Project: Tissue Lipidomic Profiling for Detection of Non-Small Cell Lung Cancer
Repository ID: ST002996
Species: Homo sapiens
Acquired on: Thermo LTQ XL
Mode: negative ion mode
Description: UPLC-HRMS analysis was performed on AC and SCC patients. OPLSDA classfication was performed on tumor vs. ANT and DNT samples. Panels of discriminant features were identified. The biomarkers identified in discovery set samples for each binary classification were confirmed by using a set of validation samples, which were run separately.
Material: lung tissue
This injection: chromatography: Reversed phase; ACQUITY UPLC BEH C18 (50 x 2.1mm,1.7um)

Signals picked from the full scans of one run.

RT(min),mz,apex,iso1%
5.09,133.013,7.1e5,-
5.09,638.409,6.7e5,-
5.09,742.546,6.1e5,-
5.09,611.390,6.0e5,-
5.11,371.137,6.5e6,19
5.11,757.504,3.0e6,59
5.11,690.508,1.5e6,40
5.11,1163.650,1.3e6,58
5.11,227.077,1.3e6,-
5.11,781.499,1.2e6,-
5.11,562.230,6.9e5,-
5.13,857.519,1.7e8,51
5.13,821.534,1.4e8,51
5.13,797.534,6.5e7,50
5.13,767.488,2.6e6,31
5.13,370.140,2.1e6,-
5.13,733.550,2.1e6,54
5.13,341.125,1.7e6,-
5.13,235.063,9.5e5,-
5.13,846.536,8.5e5,-
5.13,809.537,8.5e5,-
5.13,557.229,7.9e5,-
5.13,848.553,7.8e5,-
5.13,927.583,6.2e5,-
5.13,182.035,6.1e5,-
5.13,911.558,5.7e5,-
5.15,217.048,1.5e7,-
5.15,173.008,1.2e7,9
5.15,111.007,2.2e6,-
5.15,244.067,2.0e6,-
5.15,129.018,1.8e6,-
5.15,325.078,1.6e6,-
5.15,154.997,9.2e5,-
5.15,141.019,8.0e5,-
5.15,1139.648,7.4e5,63
5.15,325.184,6.9e5,-
5.17,759.519,1.5e7,53
5.17,265.148,1.3e6,-
5.17,1035.587,1.1e6,-
5.17,339.200,8.5e5,-
5.17,293.179,7.1e5,-
5.19,883.535,7.9e7,54
5.19,693.472,2.8e7,44
5.19,231.931,8.6e6,-
5.19,187.941,5.0e6,-
5.19,132.867,1.2e6,-
5.19,469.021,8.4e5,-
5.20,126.904,1.1e7,-
5.20,909.549,2.7e6,49
5.20,265.074,8.5e5,-
5.20,265.056,5.7e5,-
5.22,782.498,3.1e6,47
5.22,875.550,1.9e6,56
5.22,873.563,7.3e5,70
5.22,1001.599,5.5e5,-
5.24,279.089,1.2e7,11
5.24,112.984,3.2e6,-
5.28,191.019,2.7e7,6
5.28,308.984,1.1e6,-
5.28,249.078,9.2e5,-
5.29,719.488,4.0e7,45
5.29,833.519,1.2e7,47
5.29,278.093,3.2e6,-
5.29,1061.604,1.0e6,42
5.31,826.561,5.6e6,53
5.31,901.567,4.3e6,46
5.33,769.504,4.1e7,48
5.33,951.582,3.4e6,51
5.35,943.520,5.6e5,69
5.37,224.803,1.8e6,-
5.37,316.739,1.6e6,-
5.37,226.801,1.1e6,-
5.37,1111.620,9.9e5,67
5.37,318.737,6.3e5,-
5.43,977.598,6.5e5,70
5.45,381.085,1.1e6,13
5.50,861.541,8.1e5,26
5.50,763.562,5.4e5,39
5.52,758.498,1.8e6,34
5.52,736.493,9.9e5,46
5.56,800.546,4.6e6,50
5.58,762.506,1.1e6,56
5.60,112.984,2.8e6,-
5.62,927.583,1.2e6,49
5.62,1087.620,7.4e5,56
5.69,850.561,6.6e6,53
5.71,738.509,1.3e6,46
5.71,953.599,5.7e5,52
5.75,876.577,1.1e6,61
5.77,112.984,2.6e6,-
5.86,554.479,2.4e6,37
5.86,571.469,6.8e5,29
5.89,622.467,1.2e6,35
5.91,773.535,1.3e8,46
5.93,871.532,9.3e5,59
5.93,815.554,6.3e5,-
5.95,747.567,7.4e7,46
5.95,750.530,2.6e7,43
5.95,721.503,3.4e6,43
5.95,687.543,1.8e6,40
5.95,784.514,1.4e6,46
5.95,773.610,8.1e5,-
5.95,773.595,7.7e5,-
5.97,747.519,4.2e7,45
5.97,843.540,7.8e5,59
5.99,771.519,2.1e7,45
5.99,869.555,1.2e6,42
5.99,773.461,6.7e5,-
5.99,707.486,6.3e5,47
6.03,797.534,4.8e6,48
6.05,580.495,4.8e6,43
6.05,597.485,1.0e6,37
6.07,648.482,4.7e6,39
6.07,799.549,2.6e6,-
6.07,906.617,1.8e6,57
6.07,570.466,8.4e5,-
6.10,733.503,1.2e6,53
6.13,826.561,3.5e7,50
6.13,762.508,3.8e6,47
6.17,783.519,7.4e5,-
6.17,791.488,6.4e5,53
6.21,852.577,8.5e6,52
6.21,720.497,1.9e6,-
6.23,776.545,2.8e7,45
6.23,788.523,1.9e6,59
6.25,909.550,2.0e6,56
6.27,295.065,7.8e5,12
6.36,112.984,5.0e6,3
6.38,870.548,5.8e5,51
6.39,802.562,6.6e7,49
6.39,834.530,1.2e7,-
6.41,759.519,1.5e6,-
6.41,878.593,7.0e5,50
6.47,821.534,5.5e6,55
6.47,809.519,1.2e6,-
6.49,761.534,1.0e6,45
6.49,744.564,9.1e5,59
6.54,828.577,1.6e7,48
6.54,835.534,1.3e7,44
6.57,734.499,5.4e5,-
6.63,885.551,4.9e7,55
6.63,749.581,4.3e6,48
6.63,911.565,9.5e5,53
6.65,721.503,2.7e7,45
6.65,903.582,6.5e5,39
6.67,738.509,9.2e6,47
6.76,568.495,1.3e6,39
6.79,764.520,8.0e6,46
6.79,688.492,5.4e5,-
6.81,929.598,1.0e6,54
6.83,747.519,5.5e7,45
6.83,810.567,7.6e6,48
6.83,760.514,3.2e6,41
6.83,764.551,1.5e6,45
6.83,761.581,1.1e6,54
6.85,797.534,5.1e6,49
6.93,746.514,1.2e7,-
6.93,836.582,1.5e6,49
6.98,773.535,2.6e7,47
6.98,810.530,8.9e6,50
7.01,714.509,8.9e6,44
7.01,861.550,7.7e6,53
7.01,790.565,1.2e6,46
7.03,772.529,3.2e6,-
7.03,840.575,8.0e5,61
7.09,863.557,1.2e6,-
7.18,740.524,1.2e7,48
7.18,812.581,7.5e6,48
7.21,838.597,6.3e6,56
7.21,786.567,1.3e6,52
7.35,816.577,1.5e6,48
7.37,112.984,2.7e6,-
7.39,878.592,1.9e6,57
7.42,854.592,2.7e6,57
7.46,786.530,1.1e7,49
7.46,112.984,2.7e6,-
7.51,788.582,2.1e6,46
7.51,788.536,1.5e6,-
7.51,279.089,7.7e5,-
7.53,112.984,2.8e6,-
7.55,814.596,1.3e6,47
7.62,126.904,8.7e5,-
7.64,722.514,5.0e7,46
7.66,600.504,1.8e6,-
7.70,582.511,4.6e7,39
7.72,536.504,1.1e6,37
7.78,650.498,2.1e7,40
7.78,572.482,4.9e6,35
7.78,599.501,4.6e6,-
7.78,904.593,8.9e5,-
7.78,621.522,5.6e5,37
7.80,748.529,2.5e7,69
7.83,911.565,5.8e5,48
7.85,887.565,3.8e6,47
7.85,718.539,9.0e5,47
7.87,778.562,8.7e7,46
7.87,846.548,8.1e5,49
7.89,775.551,5.8e7,46
7.91,744.520,1.9e6,40
7.93,836.545,4.9e6,55
